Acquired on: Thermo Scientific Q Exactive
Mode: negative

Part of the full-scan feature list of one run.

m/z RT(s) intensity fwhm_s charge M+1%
285.002 714 6.6e5 13 1 11
103.004 727 2.1e6 21 1 3
359.125 727 4.8e5 15 1 18
286.124 733 4.8e5 13 1 4
172.958 768 4.9e5 67 - -
164.039 776 1.6e6 16 1 5
146.966 777 7.1e5 57 - -
203.029 777 6.2e5 14 1 4
119.054 779 1.6e6 16 1 2
259.091 779 1.2e6 13 1 9
304.135 779 8.7e5 13 - -
72.009 779 7.5e5 16 - -
146.046 779 7.2e5 10 1 8
118.051 780 3.4e7 16 1 0
219.563 781 1.1e6 7 2 19
200.054 781 8.0e5 14 1 6
440.133 783 9.1e5 7 1 20
194.906 784 4.7e6 9 - -
115.921 784 8.6e5 9 - -
195.906 784 7.2e5 7 - -
236.953 784 5.2e5 11 - -
272.883 784 4.6e5 6 - -
99.926 784 4.5e5 14 - -
238.000 786 5.1e5 14 - -
174.937 787 2.0e6 8 - -
96.960 788 1.4e8 8 1 0
194.927 788 2.3e7 7 - -
259.840 788 2.9e6 6 - -
216.909 788 2.3e6 10 - -
196.923 788 2.0e6 6 - -
134.895 788 1.7e6 14 - -
97.959 788 1.2e6 8 - -
179.883 788 8.9e5 6 - -
118.942 788 8.0e5 11 - -
136.892 788 5.5e5 16 - -
336.859 788 4.4e5 10 - -
178.963 788 4.4e5 10 - -
196.885 790 1.8e6 8 - -
92.035 790 4.4e5 72 - -
252.915 791 1.2e6 6 - -
194.906 793 1.2e7 11 - -
195.906 793 2.0e6 11 1 8
272.884 793 1.2e6 7 - -
99.926 793 7.0e5 19 - -
192.911 793 5.9e5 10 - -
115.921 794 1.4e6 9 - -
236.953 794 8.5e5 16 - -
217.003 796 9.2e5 120 - -
145.062 796 8.2e5 11 1 6
248.072 796 5.3e5 19 - -
74.024 797 5.6e6 14 1 2
104.035 804 1.3e7 16 - -
231.060 806 7.0e5 14 1 6
174.993 807 4.3e5 116 1 4
146.966 809 5.4e5 29 - -
201.026 813 6.6e5 81 1 13
75.009 813 5.6e5 319 - -
116.929 816 8.5e6 14 - -
117.929 816 9.7e5 14 1 7
114.934 816 4.4e5 13 - -
179.056 829 4.7e6 9 1 7
239.077 829 2.9e6 9 1 9
242.052 829 4.4e5 9 1 7
239.017 832 7.1e5 25 1 6
416.145 836 1.7e6 10 - -
413.171 836 1.1e6 12 1 2
353.150 837 2.0e6 12 - -
76.970 865 4.5e5 64 - -
154.947 895 7.6e5 129 - -
134.895 902 6.6e5 4 - -
172.958 906 1.4e6 124 - -
76.970 911 4.7e5 141 - -
105.989 937 1.1e6 101 - -
146.966 941 1.1e6 41 - -
185.076 942 5.7e5 3 - -
235.954 955 7.9e5 62 - -
96.960 962 4.5e5 6 - -
191.020 964 5.6e5 50 - -
96.960 965 5.8e5 4 - -
96.960 976 8.5e5 15 - -
78.959 979 4.5e6 62 - -
96.970 979 1.5e7 62 - -
96.960 983 9.1e5 8 - -
96.960 986 9.8e5 3 - -
254.914 987 5.2e5 35 - -
174.947 993 1.2e6 43 - -
96.960 995 9.9e5 11 - -
196.895 996 1.1e6 38 - -
194.906 1000 3.1e6 47 - -
272.883 1001 9.4e5 32 - -
195.906 1001 5.1e5 43 1 9
94.981 1006 7.4e6 204 - -
156.928 1013 4.8e5 4 - -
194.947 1015 1.5e6 13 1 2
236.861 1015 5.9e5 7 - -
156.928 1015 5.8e5 2 - -
158.970 1016 1.3e6 12 - -
114.980 1016 1.1e6 12 1 2
254.968 1016 6.8e5 9 1 8
192.958 1016 5.8e5 10 - -
137.996 1016 5.2e5 11 - -
156.991 1017 4.6e7 14 1 4
141.070 1017 8.8e5 3 - -
220.887 1018 8.3e5 6 - -
236.919 1018 8.7e5 6 - -
140.963 1019 2.2e6 3 - -
196.983 1020 1.7e6 9 - -
278.929 1020 1.4e6 7 1 6
156.928 1020 5.7e5 6 - -
302.891 1020 5.4e5 6 - -
204.913 1020 7.9e5 6 - -
298.932 1020 6.3e5 10 - -
126.905 1020 6.2e5 65 - -
178.934 1020 6.0e5 7 - -
318.922 1020 5.3e5 6 - -
238.994 1021 3.5e6 12 1 6
220.945 1021 2.6e6 7 1 3
360.933 1021 6.6e5 6 - -
244.906 1021 5.4e5 6 - -
157.053 1021 5.0e5 6 - -
176.984 1022 1.9e6 13 1 2
302.948 1022 1.6e6 7 1 5
286.917 1022 1.2e6 6 - -
127.997 1022 6.7e5 4 - -
376.964 1022 4.7e5 7 - -
262.955 1022 4.6e6 8 1 5
368.920 1022 8.7e5 7 1 8
326.909 1022 5.8e5 7 - -
442.936 1022 4.3e5 8 1 18
344.958 1023 2.7e6 10 - -
278.987 1023 2.4e6 11 1 7
228.932 1023 6.1e5 8 - -
188.939 1023 4.5e5 8 - -
162.960 1023 1.4e6 8 - -
116.929 1023 6.6e5 7 - -
100.986 1023 5.2e5 15 - -
204.971 1024 5.6e6 12 - -
140.964 1024 4.0e6 3 - -
270.943 1024 1.6e6 10 1 5
384.951 1024 1.2e6 9 - -
450.923 1024 7.3e5 8 - -
142.996 1024 1.9e6 7 - -
106.041 1024 7.9e5 3 - -
310.935 1025 8.4e5 10 - -
320.997 1025 3.2e6 20 - -
426.961 1025 1.8e6 12 1 13
154.062 1025 1.3e6 10 1 9
146.966 1025 1.2e6 5 - -
466.954 1025 8.6e5 10 1 11
258.987 1025 5.0e5 15 - -
360.990 1026 2.8e6 12 1 10
352.946 1026 2.0e6 12 1 7
172.958 1026 1.2e6 6 - -
154.947 1026 7.5e5 7 - -
548.957 1026 6.8e5 11 - -
392.938 1026 5.7e5 14 - -
474.941 1026 5.3e5 13 - -
532.926 1026 5.0e5 9 - -
286.974 1027 5.1e6 15 1 5
196.994 1027 4.9e5 5 - -
141.070 1027 6.1e6 6 - -
442.993 1028 1.5e6 18 - -
524.996 1028 6.7e5 19 1 18
614.929 1028 5.4e5 10 - -
99.006 1028 1.9e7 48 1 3
140.963 1028 7.0e6 6 - -
141.070 1028 6.7e6 6 - -
434.949 1028 1.8e6 16 - -
78.959 1028 1.6e6 3 - -
590.968 1028 1.3e6 18 - -
122.022 1028 9.2e5 39 - -
508.964 1029 1.3e6 15 - -
556.945 1029 6.6e5 16 - -
222.913 1030 9.0e5 5 - -
140.963 1031 8.1e6 3 - -
450.980 1031 4.1e6 30 - -
630.961 1031 4.6e5 14 - -
329.988 1031 1.0e6 32 - -
622.917 1031 5.3e5 15 - -
141.037 1032 5.0e5 2 - -
328.985 1033 1.4e7 33 - -
516.952 1033 2.1e6 30 - -
754.975 1033 5.1e5 26 - -
127.997 1033 1.8e6 12 - -
483.966 1033 6.5e5 19 - -
704.920 1033 5.4e5 16 - -
119.017 1034 5.0e6 24 1 6
143.991 1034 1.7e6 29 - -
179.038 1034 3.3e6 24 - -
140.998 1034 7.1e5 9 - -
557.954 1035 8.8e5 16 - -
403.000 1036 2.3e6 30 - -
494.970 1036 4.9e5 30 - -
342.979 1036 4.5e5 17 - -
618.952 1036 4.4e5 16 2 39
140.963 1037 9.5e6 6 - -
532.983 1037 4.2e6 27 - -
598.955 1037 2.9e6 26 - -
638.948 1037 8.3e5 27 - -
567.007 1037 1.0e6 25 - -
